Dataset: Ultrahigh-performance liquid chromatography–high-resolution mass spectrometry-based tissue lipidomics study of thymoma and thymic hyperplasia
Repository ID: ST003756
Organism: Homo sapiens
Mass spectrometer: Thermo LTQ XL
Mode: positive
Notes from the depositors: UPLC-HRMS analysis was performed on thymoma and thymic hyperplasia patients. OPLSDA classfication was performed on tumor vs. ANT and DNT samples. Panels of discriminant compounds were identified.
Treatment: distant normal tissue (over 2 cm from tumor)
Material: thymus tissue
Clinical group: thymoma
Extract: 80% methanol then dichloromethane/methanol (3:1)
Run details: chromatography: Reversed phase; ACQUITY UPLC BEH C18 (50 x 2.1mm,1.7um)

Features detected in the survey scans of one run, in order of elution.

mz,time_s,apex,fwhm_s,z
107.192,77,1.9e4,4,-
105.042,77,1.5e4,6,-
282.274,77,1.4e4,6,-
1029.667,77,1.2e4,7,-
366.230,77,1.1e4,10,-
897.446,77,9.7e3,8,1
939.738,77,6.8e3,4,-
413.322,77,5.7e3,7,-
651.849,77,5.6e3,10,-
704.503,77,4.8e3,6,-
320.234,77,4.8e3,6,-
236.168,77,4.5e3,7,-
453.166,77,4.5e3,6,-
633.238,77,4.3e3,20,-
534.354,78,3.3e4,8,1
244.191,78,2.8e4,11,-
585.531,78,2.5e4,7,1
353.265,78,2.2e4,5,-
985.639,78,1.9e4,6,1
707.499,78,1.3e4,5,-
437.192,78,1.2e4,8,-
634.536,78,9.9e3,5,-
563.568,78,8.7e3,8,-
902.675,78,8.1e3,7,1
112.086,78,7.6e3,6,-
444.361,78,5.9e3,12,-
965.623,78,5.0e3,15,-
447.252,78,4.8e3,6,-
696.506,78,4.7e3,6,-
198.700,78,4.4e3,27,-
386.325,78,3.9e3,9,-
298.273,78,3.9e3,15,-
925.640,79,3.7e4,5,1
691.526,79,3.5e4,5,1
344.261,79,3.1e4,6,1
881.614,79,2.8e4,5,1
941.614,79,2.7e4,5,1
102.300,79,2.6e4,5,-
228.196,79,2.3e4,11,-
401.247,79,2.2e4,8,1
682.518,79,2.2e4,7,-
364.341,79,2.2e4,6,1
685.517,79,2.0e4,6,1
348.310,79,1.6e4,7,-
408.307,79,1.5e4,5,-
696.367,79,1.3e4,8,2
686.572,79,1.2e4,6,1
301.216,79,1.1e4,5,-
631.364,79,1.1e4,6,1
1198.023,79,1.1e4,6,1
966.788,79,9.9e3,5,-
406.328,79,8.5e3,4,-
690.531,79,6.9e3,4,-
916.753,79,5.8e3,5,-
370.276,79,5.4e3,6,-
429.319,79,4.9e3,5,-
620.165,79,4.0e3,12,-
654.441,79,3.9e3,7,-
886.336,79,3.9e3,13,-
897.587,80,2.1e4,5,1
340.393,80,1.6e4,5,1
461.304,80,1.3e4,8,-
415.235,80,7.8e3,7,-
794.769,80,6.4e3,13,-
902.126,80,5.5e3,7,-
429.168,80,5.3e3,14,-
607.094,80,4.6e3,5,3
623.742,80,4.5e3,14,-
303.308,80,4.0e3,12,-
460.846,80,4.0e3,7,-
148.060,80,3.7e3,15,-
546.435,81,3.4e4,7,1
837.588,81,1.4e4,4,-
853.562,81,1.0e4,5,-
714.603,81,7.6e3,8,-
961.579,81,5.9e3,7,-
146.165,81,5.8e3,8,-
879.611,81,5.4e3,7,2
960.573,81,5.4e3,5,-
346.331,81,4.7e3,26,-
392.372,81,4.3e3,7,-
858.649,82,1.3e4,7,1
857.595,82,1.1e4,8,2
320.315,82,8.6e3,6,-
445.688,82,3.8e3,13,-
447.347,83,2.7e4,7,2
563.067,83,1.3e4,6,3
577.742,83,8.3e3,5,3
592.418,83,8.3e3,5,3
904.693,83,4.7e3,5,-
835.583,84,1.8e4,6,2
689.359,84,1.6e4,10,2
296.295,84,6.3e3,10,-
316.309,84,4.8e3,7,-
813.570,85,2.4e4,6,2
130.158,85,2.4e4,30,-
617.178,85,6.4e3,23,-
814.623,86,2.4e4,6,1
533.716,86,1.8e4,6,3
628.193,86,1.7e4,6,1
548.392,86,1.5e4,8,3
162.112,86,6.6e3,14,-
186.148,86,4.5e3,8,-
527.208,86,4.2e3,8,-
678.468,86,3.9e3,14,-
791.558,87,4.6e4,7,2
558.435,87,3.3e4,6,1
656.223,87,8.9e3,7,1
426.466,88,2.2e4,6,1
321.289,88,7.1e3,6,-
772.613,88,6.1e3,6,-
356.278,88,3.8e3,17,-
769.546,89,8.3e4,7,2
519.041,89,1.6e4,8,3
466.328,89,1.2e4,7,1
510.391,89,7.9e3,7,-
586.385,89,5.9e3,5,-
728.586,90,6.9e3,5,-
504.366,90,6.8e3,6,3
540.423,90,5.0e3,5,-
402.393,90,3.8e3,6,-
111.091,91,7.1e4,31,-
770.597,91,3.5e4,6,1
526.445,92,8.9e3,5,-
490.387,93,3.9e3,6,-
186.043,94,3.6e4,87,-
369.347,94,7.9e3,6,-
717.519,94,6.9e3,6,2
684.560,94,6.5e3,7,-
112.075,94,6.0e3,14,-
379.000,94,4.7e3,13,-
356.326,94,4.5e3,4,-
196.154,94,4.1e3,18,-
414.404,95,1.0e4,7,-
640.534,97,6.3e3,7,1
111.091,98,7.4e4,33,-
125.986,98,1.2e4,83,-
695.509,98,8.2e3,8,2
726.571,99,3.7e4,6,1
673.495,99,1.1e4,7,2
324.216,100,1.2e4,20,-
240.180,100,5.8e3,14,-
651.482,101,1.4e4,7,2
596.507,101,1.1e4,6,1
259.966,101,3.8e3,29,-
486.393,102,3.2e4,5,1
629.469,102,1.2e4,6,2
196.813,102,7.8e3,8,-
470.361,102,7.6e3,5,-
788.540,102,4.9e3,25,-
478.409,102,4.2e3,5,-
423.324,103,5.5e3,7,-
500.465,103,5.3e3,7,-
167.012,104,4.3e4,110,-
508.434,104,1.8e4,7,1
355.331,104,1.0e4,6,-
441.335,104,6.6e3,8,-
461.188,104,4.7e3,4,-
552.481,105,1.3e4,8,1
447.324,105,1.1e4,7,-
540.424,105,8.7e3,9,1
607.456,105,7.5e3,9,2
790.556,105,6.1e3,13,-
387.267,105,5.6e3,6,-
512.392,105,5.0e3,8,-
445.366,105,4.5e3,4,-
578.417,105,3.9e3,13,-
536.369,106,8.0e3,9,-
529.406,106,6.3e3,5,-
129.874,106,5.3e3,4,-
480.403,106,4.2e3,5,-
682.544,107,4.2e4,6,1
301.321,107,1.4e4,7,1
510.353,107,4.2e3,6,-
593.922,107,4.1e3,7,-
329.352,107,4.1e3,13,-
619.612,108,5.1e4,5,1
327.336,108,2.2e4,6,1
571.446,108,8.2e3,8,2
571.408,108,6.4e3,7,2
696.367,108,5.3e3,22,2
562.913,108,4.9e3,7,-
1129.775,108,4.6e3,5,-
571.453,108,4.3e3,8,-
124.982,109,1.5e4,5,-
355.367,109,1.2e4,12,1
585.443,109,1.1e4,8,2
473.340,109,6.4e3,8,-
413.283,109,4.6e3,6,-
556.170,109,4.2e3,7,-
522.202,110,1.1e4,7,1
196.815,110,7.9e3,12,-
485.379,110,6.1e3,4,-
487.204,110,3.9e3,6,-
549.396,111,4.5e3,9,2
540.899,111,4.4e3,9,-
563.413,111,4.0e3,8,-
508.455,112,2.0e4,7,1
120.091,112,2.0e4,7,-
1108.826,112,4.5e3,7,1
563.430,113,1.6e4,7,2
120.202,113,7.3e3,5,-
562.384,113,4.2e3,7,-
484.398,114,1.0e4,7,1
518.888,115,4.9e3,9,2
456.367,115,4.3e3,7,-
115.199,116,3.2e4,7,-
464.429,116,3.0e4,6,1
541.417,116,1.6e4,6,2
115.310,116,1.5e4,6,-
198.692,116,4.1e3,14,-
638.518,118,3.6e4,7,1
495.403,118,4.4e3,8,-
504.407,118,4.0e3,5,-
416.372,118,4.0e3,10,-
505.373,119,4.5e3,11,-
742.634,120,2.5e4,7,1
110.418,120,2.4e4,7,-
475.283,120,7.0e3,10,-
540.460,120,6.3e3,10,1
497.375,120,4.9e3,11,-
142.026,120,4.5e3,11,-
429.278,121,5.4e4,8,1
110.307,121,4.8e4,7,-
741.580,121,3.5e4,7,1
489.335,121,2.7e4,8,1
376.341,121,2.4e4,5,-
372.292,121,1.8e4,6,1
769.668,121,1.6e4,11,-
563.256,121,1.2e4,8,1
519.403,121,8.1e3,11,2
443.266,121,7.4e3,11,-
632.452,121,7.4e3,10,-
747.589,121,6.7e3,6,-
741.637,121,6.4e3,8,-
788.675,121,5.9e3,7,1
763.561,121,5.8e3,7,-
857.548,121,5.6e3,5,-
1020.774,121,5.5e3,8,-
814.556,121,4.2e3,11,1
993.718,121,4.0e3,7,-
392.373,123,5.0e4,6,1
496.874,123,6.1e3,14,-
497.265,123,5.0e3,12,-
105.415,124,5.3e4,9,-
105.526,124,2.6e4,9,-
420.403,124,1.7e4,9,1
479.372,124,7.1e3,7,-
474.860,124,5.7e3,5,2
468.403,124,4.1e3,6,-
497.892,125,6.3e3,7,-
524.429,126,1.1e4,10,1
976.748,126,1.0e4,7,1
497.390,126,6.1e3,11,1
904.735,126,6.0e3,6,-
904.655,126,5.3e3,8,-
506.418,127,8.0e3,13,-
196.817,127,7.7e3,18,-
504.404,127,5.0e3,15,-
198.697,127,4.3e3,9,-
100.523,128,6.4e4,9,-
100.634,128,3.0e4,9,-
932.721,128,1.4e4,8,1
355.331,128,4.7e3,8,-
376.377,129,6.0e3,7,-
348.346,129,5.4e3,8,-
174.160,130,6.8e4,72,-
594.492,130,3.3e4,8,1
118.086,131,7.2e4,9,-
860.714,131,5.0e3,10,-
172.133,133,7.9e3,10,-
439.349,133,4.8e3,9,2
888.695,134,1.6e4,9,1
431.177,135,4.9e3,7,-
118.086,136,7.0e4,8,-
538.142,136,5.2e3,17,1
844.669,137,1.9e4,10,1
508.434,138,6.1e3,16,1
196.811,138,5.4e3,11,-
167.154,138,4.2e3,16,-
111.091,141,7.9e4,9,-
504.358,141,5.5e3,7,-
256.175,141,5.2e3,58,-
816.615,141,4.9e3,4,-
534.369,141,4.7e3,9,1
800.644,142,2.1e4,9,1
240.180,144,8.0e3,44,-
702.211,144,5.6e3,9,1
550.466,145,2.0e4,8,1
578.497,145,4.7e3,9,-
730.242,145,4.3e3,10,1
111.091,146,8.3e4,14,-
132.101,146,6.2e4,13,-
756.617,148,2.0e4,9,1
158.117,148,4.3e3,23,-
196.809,150,5.6e3,15,-
712.591,155,1.5e4,10,1
420.358,156,3.8e3,10,1
123.091,157,4.9e3,9,-
118.086,158,7.6e4,6,-
132.101,158,6.3e4,12,-
184.073,159,1.4e4,100,-
528.497,159,5.0e3,10,-
445.366,161,2.9e4,11,1
668.565,161,2.0e4,9,1
516.424,162,1.8e4,13,1
240.268,162,1.5e4,8,1
241.252,162,6.7e3,8,-
312.325,162,4.5e3,8,-
283.299,163,6.9e3,8,-
506.439,164,1.1e4,9,1
196.811,164,4.7e3,6,-
150.112,165,6.1e3,33,-
534.470,165,5.2e3,8,1
118.086,166,7.2e4,19,-
774.562,167,2.4e4,10,1
141.138,167,2.2e4,207,-
382.285,167,5.7e3,9,-
624.539,168,2.9e4,8,1
126.054,170,6.7e3,101,-
772.545,171,7.4e3,14,1
800.578,172,5.3e3,11,1
475.355,173,6.5e3,9,1
312.325,173,4.5e3,9,-
125.070,173,4.4e3,15,-
383.399,174,3.5e4,9,1
675.674,174,2.4e4,6,1
649.658,174,6.8e3,8,1
338.341,175,5.6e4,9,1
355.367,175,5.9e3,7,-
580.513,177,6.0e4,7,1
159.149,177,1.1e4,121,-
427.355,177,8.0e3,11,1
196.811,177,5.7e3,6,-
446.374,178,9.5e3,9,1
799.564,178,5.2e3,10,-
407.350,180,7.2e3,8,1
174.160,181,7.5e4,63,-
123.055,181,3.6e4,366,-
490.423,181,7.6e3,16,1
474.392,181,4.9e3,12,1
536.487,185,7.5e4,8,1
132.101,186,6.4e4,33,-
198.692,186,3.8e3,14,-
670.466,190,2.9e4,9,1
642.434,190,7.9e3,10,1
196.811,190,5.6e3,30,-
508.434,190,4.8e3,15,-
118.086,192,7.2e4,14,-
125.107,192,2.4e4,275,-
195.122,192,1.3e4,201,-
111.091,196,7.9e4,7,-
132.101,196,6.4e4,19,-
194.060,196,5.7e3,136,-
468.475,196,3.9e3,9,-
100.111,197,2.4e4,275,-
104.070,197,2.0e4,275,-
772.546,197,6.9e3,15,1
698.496,197,6.9e3,12,1
144.138,197,4.3e3,9,-
118.086,198,7.4e4,9,-
536.501,200,1.1e4,19,-
434.374,203,4.7e4,15,1
132.138,203,6.9e3,110,-
415.356,204,6.7e4,9,1
433.367,204,4.4e4,9,-
139.050,208,3.9e3,43,-
122.096,209,6.3e3,32,-
196.806,209,4.7e3,14,-
130.086,210,1.5e4,310,-
799.564,210,5.9e3,16,-
431.350,210,4.4e3,11,-
118.086,211,7.6e4,9,-
134.986,211,8.9e3,106,-
376.377,211,8.1e3,10,1
404.408,212,1.5e4,8,1
109.075,212,5.2e3,74,-
798.562,214,1.4e4,19,-
111.091,215,8.3e4,5,-
462.392,215,9.0e3,11,1
508.434,215,8.9e3,10,1
156.149,215,8.8e3,130,-
184.180,216,3.4e4,248,-
612.161,216,1.0e4,13,1
131.117,216,4.8e3,120,-
118.086,217,7.5e4,9,-
182.165,218,1.2e4,232,-
536.486,218,6.0e3,10,1
640.192,218,4.9e3,9,1
212.149,219,5.8e3,227,-
117.138,221,3.0e4,271,-
185.164,222,1.5e4,80,-
552.194,222,4.5e3,8,1
673.525,222,4.3e3,12,1
168.123,223,8.5e3,159,-
111.091,224,8.4e4,15,-
118.086,225,7.5e4,9,-
556.528,225,1.7e4,9,1
116.106,226,2.7e4,183,-
194.117,231,4.3e3,107,-
